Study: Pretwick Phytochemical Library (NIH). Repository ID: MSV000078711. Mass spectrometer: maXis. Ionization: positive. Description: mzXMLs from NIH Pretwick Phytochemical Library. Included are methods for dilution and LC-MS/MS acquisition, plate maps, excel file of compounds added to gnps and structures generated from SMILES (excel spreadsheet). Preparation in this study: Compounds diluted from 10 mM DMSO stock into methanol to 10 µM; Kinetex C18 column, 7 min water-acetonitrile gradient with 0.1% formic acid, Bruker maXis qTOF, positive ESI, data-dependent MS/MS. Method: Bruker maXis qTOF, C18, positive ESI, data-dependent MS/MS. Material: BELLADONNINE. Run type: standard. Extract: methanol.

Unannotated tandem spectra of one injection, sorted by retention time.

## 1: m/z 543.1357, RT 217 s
404.489,"100"; 420.209,"70"; 420.227,"48"; 387.946,"45"; 421.234,"43"; 495.175,"42"; 536.362,"38"; 125.116,"37"; 124.111,"35"; 343.134,"35"; 108.081,"34"; 197.962,"33"; 376.244,"33"; 348.917,"32"; 372.966,"30"; 415.340,"29"; 205.107,"25"; 422.223,"24"; 319.927,"22"; 383.751,"17"; 284.875,"15"; 382.797,"14"; 195.241,"12"; 229.276,"9"; 374.966,"6"

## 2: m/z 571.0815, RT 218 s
138.090,"100"; 156.100,"40"; 154.083,"39"; 568.310,"38"; 435.208,"37"; 415.137,"36"; 388.181,"33"; 359.714,"31"; 248.877,"29"; 251.102,"26"; 470.809,"26"; 569.307,"22"; 343.920,"17"; 362.054,"16"; 485.129,"15"; 118.011,"5"; 273.927,"5"

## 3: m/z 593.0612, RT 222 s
138.092,"100"; 97.054,"63"; 139.098,"23"; 277.102,"20"; 243.118,"18"; 110.098,"17"; 520.596,"16"; 452.927,"16"; 126.053,"16"; 164.923,"15"; 257.098,"15"; 99.052,"15"; 110.060,"14"; 450.955,"14"; 95.071,"13"; 213.015,"12"; 222.902,"12"; 563.207,"12"; 98.048,"12"; 128.950,"11"; 210.911,"11"; 372.832,"11"; 375.195,"10"; 549.141,"10"; 444.823,"10"; 371.845,"10"; 462.204,"9"; 139.972,"8"

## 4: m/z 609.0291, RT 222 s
138.091,"100"; 109.085,"50"; 139.097,"40"; 175.036,"40"; 400.839,"38"; 254.946,"35"; 441.086,"34"; 368.968,"32"; 418.922,"28"; 563.254,"27"; 571.960,"27"; 204.936,"16"; 313.966,"5"; 576.816,"5"

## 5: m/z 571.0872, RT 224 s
138.091,"100"; 139.094,"10"; 205.102,"10"; 434.199,"9"; 140.101,"6"; 110.095,"5"; 156.101,"5"; 553.264,"4"; 109.091,"4"; 108.080,"4"; 206.103,"3"; 567.820,"3"; 484.077,"3"; 117.101,"3"; 453.953,"3"; 130.100,"3"; 389.206,"3"; 97.053,"2"; 568.310,"2"; 105.995,"2"; 248.124,"2"; 397.852,"2"; 328.820,"2"; 364.079,"2"; 157.107,"2"; 416.184,"2"; 107.067,"2"; 293.199,"2"

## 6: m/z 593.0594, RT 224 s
138.091,"100"; 139.100,"18"; 110.096,"11"; 110.060,"10"; 120.080,"9"; 272.966,"9"; 336.195,"9"; 123.067,"9"; 97.083,"9"; 97.055,"8"; 266.943,"8"; 451.124,"7"; 148.917,"7"; 314.889,"7"; 359.838,"7"; 122.889,"6"; 282.144,"6"; 123.118,"6"; 140.097,"6"; 483.845,"6"; 485.234,"5"; 455.098,"5"; 109.141,"4"; 474.860,"4"; 130.973,"4"

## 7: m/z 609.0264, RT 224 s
138.094,"100"; 292.906,"33"; 382.991,"25"; 278.844,"25"; 591.255,"25"; 459.904,"24"; 280.079,"24"; 197.971,"22"; 403.929,"22"; 492.879,"22"; 301.155,"20"; 248.893,"19"; 474.912,"19"; 102.123,"19"; 407.023,"17"; 171.917,"15"; 385.785,"14"; 97.051,"13"; 327.385,"11"; 232.928,"9"; 158.181,"3"; 489.677,"3"

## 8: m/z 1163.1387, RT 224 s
138.088,"100"; 594.276,"45"; 593.257,"42"; 139.097,"31"; 985.699,"28"; 938.319,"27"; 128.972,"25"; 312.974,"24"; 897.338,"24"; 422.772,"23"; 968.597,"20"; 799.669,"19"; 937.642,"19"; 1138.553,"19"; 441.279,"18"; 558.000,"18"; 187.050,"15"; 825.836,"15"; 947.817,"15"; 654.868,"14"; 239.079,"13"; 1103.073,"12"; 594.137,"11"; 866.663,"11"; 973.683,"11"; 587.713,"10"; 594.681,"7"; 594.885,"7"

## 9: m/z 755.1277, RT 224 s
138.091,"100"; 367.192,"38"; 412.696,"38"; 624.327,"34"; 582.830,"31"; 472.802,"30"; 313.904,"27"; 157.047,"26"; 451.759,"26"; 183.094,"24"; 598.887,"24"; 132.985,"22"; 185.120,"21"; 431.202,"21"; 193.081,"21"; 248.874,"20"; 341.698,"19"; 571.318,"19"; 572.288,"19"; 590.954,"19"; 417.147,"18"; 502.795,"17"; 258.856,"16"; 450.077,"15"; 145.171,"14"; 594.288,"14"; 257.985,"14"; 301.317,"14"

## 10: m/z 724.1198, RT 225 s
138.091,"100"; 339.069,"37"; 175.953,"36"; 573.780,"36"; 438.040,"35"; 537.699,"34"; 300.006,"33"; 583.344,"31"; 577.729,"29"; 107.971,"28"; 288.921,"28"; 373.181,"28"; 576.763,"28"; 134.997,"27"; 538.946,"26"; 720.250,"26"; 328.885,"24"; 345.125,"24"; 543.317,"24"; 509.898,"23"; 517.974,"23"; 544.305,"22"; 226.114,"20"; 372.870,"20"; 363.787,"20"; 459.017,"20"; 353.992,"18"; 560.118,"17"

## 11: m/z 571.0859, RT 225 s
138.092,"100"; 97.053,"10"; 205.100,"9"; 110.059,"8"; 139.093,"8"; 434.206,"7"; 394.856,"5"; 108.077,"5"; 123.072,"5"; 109.082,"5"; 110.098,"5"; 194.128,"5"; 466.875,"5"; 338.853,"4"; 120.077,"4"; 156.096,"4"; 435.198,"4"; 97.038,"4"; 146.103,"4"; 388.185,"4"; 498.964,"4"; 347.154,"4"; 137.879,"4"; 274.234,"4"; 233.998,"3"; 117.002,"3"; 370.047,"3"; 313.975,"3"

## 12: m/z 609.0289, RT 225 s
138.092,"100"; 470.136,"58"; 139.090,"52"; 301.058,"51"; 398.920,"51"; 546.960,"51"; 453.842,"49"; 270.120,"44"; 445.276,"41"; 394.456,"40"; 320.875,"39"; 376.962,"39"; 438.953,"37"; 450.338,"37"; 450.841,"34"; 546.285,"34"; 452.034,"33"; 435.108,"32"; 584.344,"31"; 235.920,"6"; 501.660,"6"

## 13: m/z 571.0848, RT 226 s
138.093,"100"; 139.097,"18"; 97.052,"13"; 369.894,"12"; 388.872,"12"; 416.367,"11"; 269.143,"11"; 147.074,"10"; 127.051,"10"; 568.714,"10"; 381.311,"9"; 454.504,"9"; 487.108,"9"; 562.829,"9"; 544.821,"9"; 205.102,"9"; 110.095,"7"; 157.102,"7"; 248.915,"7"; 357.991,"7"; 515.265,"7"; 568.314,"7"; 336.863,"7"; 434.192,"7"; 439.896,"7"; 162.993,"6"; 420.059,"6"; 436.205,"6"

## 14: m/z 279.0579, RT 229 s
138.091,"100"; 124.112,"46"; 205.099,"34"; 128.065,"27"; 155.047,"22"; 110.058,"22"; 129.071,"21"; 206.114,"16"; 173.052,"15"; 115.058,"14"; 156.101,"14"; 190.082,"13"; 94.992,"12"; 97.049,"12"; 119.043,"12"; 120.090,"12"; 125.115,"12"; 142.128,"12"; 154.083,"12"; 179.093,"12"; 143.164,"12"; 139.093,"11"; 120.074,"11"; 196.118,"10"; 202.080,"10"; 130.074,"10"; 116.056,"9"; 182.904,"9"

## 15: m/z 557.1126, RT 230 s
124.113,"100"; 138.091,"62"; 384.953,"40"; 420.216,"35"; 204.999,"34"; 434.209,"31"; 463.823,"30"; 96.078,"28"; 125.109,"27"; 345.976,"27"; 124.134,"26"; 127.049,"26"; 173.062,"26"; 205.110,"26"; 97.049,"26"; 303.124,"25"; 421.218,"25"; 379.114,"25"; 215.056,"24"; 156.101,"23"; 355.023,"23"; 219.902,"22"; 338.846,"22"; 166.165,"22"; 223.119,"21"; 279.859,"21"; 302.933,"21"; 97.085,"20"

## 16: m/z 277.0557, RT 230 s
124.113,"100"; 172.049,"48"; 205.095,"44"; 173.057,"33"; 207.105,"28"; 108.054,"27"; 223.116,"27"; 156.109,"26"; 198.924,"26"; 110.106,"25"; 120.084,"25"; 155.049,"25"; 194.039,"24"; 149.092,"24"; 203.085,"24"; 206.094,"23"; 105.887,"23"; 129.070,"22"; 105.089,"21"; 103.954,"20"; 97.049,"20"; 161.013,"20"; 234.934,"19"; 103.054,"19"; 103.006,"18"; 117.069,"18"; 138.088,"18"; 157.112,"16"

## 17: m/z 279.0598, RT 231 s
124.113,"100"; 138.091,"90"; 205.100,"81"; 125.117,"48"; 173.058,"39"; 129.070,"35"; 190.080,"34"; 172.050,"32"; 205.074,"30"; 110.061,"23"; 122.896,"23"; 130.076,"22"; 159.079,"22"; 110.096,"21"; 155.051,"21"; 188.114,"21"; 206.107,"21"; 125.879,"20"; 156.106,"20"; 140.113,"17"; 122.103,"17"; 128.058,"17"; 202.953,"17"; 107.967,"17"; 128.090,"17"; 98.062,"16"; 142.120,"16"; 174.952,"15"

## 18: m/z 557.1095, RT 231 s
138.089,"100"; 124.113,"93"; 420.223,"69"; 96.080,"67"; 125.114,"57"; 139.094,"52"; 440.950,"42"; 387.755,"39"; 205.100,"39"; 156.101,"38"; 369.030,"37"; 431.700,"36"; 421.231,"35"; 174.800,"34"; 435.194,"33"; 500.367,"33"; 551.532,"33"; 123.074,"31"; 434.085,"31"; 417.982,"30"; 171.026,"29"; 301.367,"28"; 434.852,"28"; 423.215,"26"; 387.183,"25"; 311.182,"24"; 424.785,"20"; 554.697,"18"

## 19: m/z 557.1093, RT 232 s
124.112,"100"; 138.089,"68"; 420.216,"43"; 434.194,"32"; 122.100,"21"; 509.738,"21"; 129.052,"20"; 342.877,"19"; 251.106,"18"; 421.226,"18"; 327.664,"18"; 198.893,"18"; 326.951,"18"; 357.059,"18"; 426.871,"18"; 140.104,"17"; 337.076,"17"; 139.092,"17"; 150.141,"16"; 156.096,"16"; 200.021,"16"; 205.104,"16"; 349.041,"15"; 212.946,"14"; 288.935,"14"; 386.048,"14"; 390.869,"14"; 420.109,"14"

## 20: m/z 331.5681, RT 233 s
120.081,"100"; 156.103,"86"; 205.095,"68"; 205.002,"57"; 206.112,"41"; 228.057,"41"; 137.019,"36"; 229.171,"36"; 260.139,"36"; 232.039,"32"; 158.067,"29"; 195.061,"8"

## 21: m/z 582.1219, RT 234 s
97.059,"100"; 484.274,"96"; 328.925,"90"; 276.044,"81"; 436.808,"77"; 292.882,"75"; 434.922,"75"; 233.295,"73"; 297.990,"67"; 298.897,"67"; 525.289,"67"; 164.979,"46"; 329.145,"10"

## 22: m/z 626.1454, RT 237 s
438.932,"100"; 342.243,"95"; 102.069,"91"; 249.038,"91"; 624.343,"82"; 155.100,"78"; 383.144,"73"; 187.069,"65"; 533.274,"65"; 277.092,"62"; 516.879,"62"; 327.843,"58"; 497.383,"55"; 539.196,"51"; 367.269,"44"; 431.265,"44"; 567.813,"44"; 133.905,"36"; 109.062,"35"; 274.106,"35"; 460.345,"33"; 613.065,"33"; 486.919,"27"; 487.221,"25"; 159.101,"22"; 613.154,"15"; 137.986,"9"; 363.025,"9"

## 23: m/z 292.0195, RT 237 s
204.060,"100"; 171.080,"54"; 204.091,"51"; 95.050,"44"; 207.925,"43"; 136.935,"40"; 141.928,"40"; 193.001,"40"; 210.083,"38"; 216.050,"38"; 170.022,"36"; 169.110,"34"; 190.051,"34"; 205.079,"32"; 258.892,"32"; 108.081,"30"; 182.799,"30"; 167.071,"29"; 241.062,"29"; 178.957,"26"; 216.070,"26"; 232.096,"23"

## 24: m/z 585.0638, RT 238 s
138.102,"100"; 428.978,"80"; 447.737,"80"; 152.066,"77"; 283.768,"74"; 129.069,"70"; 413.271,"64"; 111.012,"62"; 138.085,"55"; 296.161,"55"; 467.925,"52"; 366.891,"51"; 560.307,"51"; 206.112,"46"; 260.981,"46"; 340.886,"43"; 437.762,"43"; 114.065,"35"; 249.110,"22"; 473.911,"20"; 202.004,"17"; 270.172,"17"; 272.158,"17"; 275.871,"17"; 542.742,"14"; 289.019,"7"; 502.394,"7"; 555.948,"7"

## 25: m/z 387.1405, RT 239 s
205.125,"100"; 323.107,"32"; 316.842,"31"; 149.021,"31"; 156.965,"25"; 217.911,"25"; 293.220,"25"; 178.115,"24"; 336.155,"24"; 273.075,"23"; 384.231,"23"; 363.256,"21"; 324.239,"21"; 373.193,"21"; 294.079,"20"; 199.092,"19"

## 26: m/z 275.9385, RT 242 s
235.005,"100"; 161.006,"56"; 123.007,"50"; 137.022,"37"; 207.010,"31"; 191.033,"30"; 95.014,"22"; 236.011,"21"; 188.999,"21"; 162.010,"16"; 173.026,"15"; 163.037,"14"; 123.026,"14"; 179.018,"13"; 135.044,"13"; 151.004,"12"; 126.095,"10"; 136.051,"10"; 164.046,"10"; 118.061,"10"; 146.035,"10"; 135.017,"10"; 233.031,"9"; 97.049,"9"; 146.968,"9"; 193.042,"9"; 209.049,"9"; 107.012,"9"

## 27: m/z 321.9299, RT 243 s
304.026,"100"; 206.035,"51"; 217.025,"39"; 146.995,"36"; 245.049,"34"; 245.885,"29"; 278.027,"26"; 216.014,"24"; 150.991,"22"; 234.900,"19"; 175.147,"10"; 178.944,"10"

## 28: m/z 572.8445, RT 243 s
298.010,"100"; 124.109,"95"; 142.816,"54"; 299.015,"50"; 401.732,"42"; 299.055,"39"; 571.278,"36"; 301.003,"31"; 138.094,"30"; 445.991,"30"; 533.871,"30"; 205.096,"30"; 421.226,"30"; 420.211,"29"; 324.042,"27"; 429.943,"27"; 179.112,"27"; 300.014,"27"; 215.956,"26"; 246.982,"24"; 457.224,"24"; 125.112,"23"; 351.999,"23"; 360.054,"23"; 377.999,"23"; 299.995,"23"; 298.065,"22"; 476.032,"21"

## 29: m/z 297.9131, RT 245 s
168.040,"100"; 243.041,"53"; 185.928,"52"; 142.073,"50"; 203.039,"50"; 111.041,"48"; 128.065,"48"; 135.928,"46"; 194.911,"35"; 269.045,"33"; 137.917,"28"; 171.088,"28"; 188.045,"28"; 99.981,"27"; 176.964,"18"; 109.895,"10"

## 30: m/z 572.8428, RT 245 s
298.015,"100"; 299.016,"86"; 263.014,"45"; 300.017,"45"; 571.057,"45"; 336.027,"42"; 123.893,"40"; 494.813,"40"; 134.967,"39"; 420.227,"39"; 567.272,"38"; 239.963,"37"; 205.110,"35"; 298.069,"35"; 438.241,"35"; 138.085,"33"; 394.972,"33"; 325.882,"32"; 459.845,"31"; 139.095,"28"; 300.924,"27"; 292.899,"25"; 571.280,"23"; 191.985,"19"; 436.767,"18"; 246.182,"5"
